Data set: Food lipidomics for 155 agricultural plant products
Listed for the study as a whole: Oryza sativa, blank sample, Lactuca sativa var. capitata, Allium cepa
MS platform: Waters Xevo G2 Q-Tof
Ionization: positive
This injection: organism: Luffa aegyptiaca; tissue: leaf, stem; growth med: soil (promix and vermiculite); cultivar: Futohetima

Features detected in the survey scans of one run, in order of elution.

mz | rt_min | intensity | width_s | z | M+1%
690.479 | 10.28 | 4.8e2 | 2 | - | -
139.126 | 10.28 | 4.5e2 | 2 | - | -
407.371 | 10.29 | 4.5e2 | 1 | - | -
199.175 | 10.29 | 4.4e2 | 1 | - | -
689.503 | 10.29 | 3.2e2 | 5 | - | -
784.579 | 10.29 | 3.1e2 | 3 | - | -
1091.931 | 10.29 | 8.2e2 | 2 | - | -
871.577 | 10.29 | 1.3e3 | 3 | - | -
410.385 | 10.29 | 3.5e2 | 3 | - | -
934.880 | 10.30 | 6.4e2 | 5 | - | -
111.085 | 10.30 | 4.7e2 | 3 | - | -
1051.932 | 10.30 | 4.7e2 | 5 | - | -
1049.941 | 10.31 | 1.2e3 | 2 | - | -
139.124 | 10.31 | 8.5e2 | 2 | - | -
235.171 | 10.31 | 3.8e2 | 2 | - | -
689.489 | 10.31 | 5.5e2 | 5 | - | -
1573.436 | 10.31 | 5.1e2 | 5 | - | -
1010.923 | 10.31 | 4.2e2 | 4 | - | -
756.541 | 10.31 | 3.5e2 | 2 | - | -
935.884 | 10.32 | 5.4e2 | 6 | - | -
635.584 | 10.32 | 4.2e2 | 2 | - | -
892.542 | 10.32 | 3.4e2 | 2 | - | -
188.958 | 10.32 | 9.2e2 | 18 | - | -
170.153 | 10.32 | 3.4e2 | 2 | - | -
1574.426 | 10.33 | 6.6e2 | 5 | 1 | 101
190.961 | 10.33 | 5.1e2 | 2 | - | -
893.566 | 10.33 | 4.1e2 | 4 | - | -
961.874 | 10.33 | 3.3e2 | 3 | - | -
114.091 | 10.33 | 9.0e2 | 13 | - | -
1050.924 | 10.33 | 5.8e2 | 3 | - | -
156.139 | 10.33 | 5.1e2 | 3 | - | -
934.870 | 10.34 | 6.6e2 | 3 | - | -
129.106 | 10.34 | 5.2e2 | 2 | - | -
872.579 | 10.34 | 9.2e2 | 3 | - | -
1091.937 | 10.34 | 4.8e2 | 3 | - | -
693.443 | 10.34 | 4.4e2 | 2 | - | -
409.383 | 10.35 | 6.8e2 | 13 | - | -
114.095 | 10.35 | 5.3e2 | 5 | - | -
688.471 | 10.35 | 4.1e2 | 2 | - | -
149.025 | 10.36 | 9.6e2 | 4 | - | -
690.501 | 10.36 | 5.8e2 | 2 | - | -
759.558 | 10.36 | 3.6e2 | 2 | - | -
167.038 | 10.36 | 3.5e2 | 1 | - | -
251.189 | 10.36 | 3.2e2 | 9 | - | -
893.539 | 10.37 | 9.8e2 | 6 | - | -
873.573 | 10.37 | 6.4e2 | 4 | - | -
1049.928 | 10.37 | 5.4e2 | 3 | - | -
962.880 | 10.37 | 5.0e2 | 4 | - | -
171.145 | 10.37 | 4.3e2 | 4 | - | -
780.556 | 10.37 | 3.1e2 | 2 | - | -
871.564 | 10.38 | 1.3e3 | 4 | - | -
961.905 | 10.38 | 4.8e2 | 3 | - | -
155.106 | 10.38 | 3.2e2 | 3 | - | -
537.449 | 10.38 | 3.1e2 | 2 | - | -
1048.926 | 10.39 | 8.2e2 | 1 | - | -
137.107 | 10.39 | 3.4e2 | 5 | - | -
125.103 | 10.39 | 4.0e2 | 1 | - | -
872.579 | 10.40 | 8.3e2 | 3 | - | -
758.565 | 10.40 | 5.8e2 | 7 | - | -
427.385 | 10.40 | 5.8e2 | 2 | - | -
714.505 | 10.40 | 3.9e2 | 6 | - | -
716.520 | 10.40 | 3.4e2 | 1 | - | -
118.085 | 10.40 | 3.2e2 | 3 | - | -
410.390 | 10.41 | 6.4e2 | 1 | - | -
689.500 | 10.41 | 3.0e2 | 2 | - | -
894.540 | 10.41 | 5.2e2 | 2 | - | -
923.870 | 10.41 | 3.6e2 | 1 | - | -
871.579 | 10.42 | 1.5e3 | 6 | - | -
536.431 | 10.42 | 8.2e2 | 3 | - | -
712.491 | 10.42 | 4.9e2 | 1 | - | -
301.216 | 10.42 | 4.3e2 | 3 | - | -
158.154 | 10.42 | 3.4e2 | 5 | - | -
227.199 | 10.42 | 3.1e2 | 2 | - | -
907.521 | 10.42 | 3.1e2 | 3 | - | -
961.887 | 10.42 | 6.6e2 | 3 | 1 | 33
207.158 | 10.42 | 4.9e2 | 3 | - | -
894.553 | 10.42 | 4.8e2 | 3 | - | -
693.449 | 10.42 | 4.7e2 | 3 | - | -
922.887 | 10.42 | 4.1e2 | 2 | - | -
209.078 | 10.42 | 6.5e2 | 2 | - | -
1002.921 | 10.42 | 3.8e2 | 4 | - | -
190.957 | 10.43 | 1.0e3 | 11 | - | -
960.901 | 10.43 | 9.5e2 | 4 | 1 | 82
206.152 | 10.44 | 4.3e2 | 2 | - | -
712.472 | 10.44 | 3.9e2 | 1 | - | -
450.356 | 10.44 | 3.9e2 | 4 | - | -
427.370 | 10.44 | 3.4e2 | 2 | - | -
155.119 | 10.44 | 6.5e2 | 9 | - | -
850.840 | 10.44 | 5.4e2 | 8 | - | -
279.159 | 10.44 | 5.2e2 | 3 | - | -
758.577 | 10.44 | 3.4e2 | 4 | - | -
537.449 | 10.44 | 3.2e2 | 1 | - | -
158.150 | 10.45 | 4.8e2 | 2 | - | -
988.908 | 10.46 | 3.3e2 | 2 | - | -
391.278 | 10.46 | 1.6e3 | 2 | 1 | 27
886.827 | 10.46 | 1.5e3 | 2 | - | -
188.958 | 10.46 | 6.0e2 | 4 | - | -
129.103 | 10.46 | 5.9e2 | 2 | - | -
756.552 | 10.46 | 3.9e2 | 3 | - | -
338.340 | 10.46 | 3.2e2 | 5 | - | -
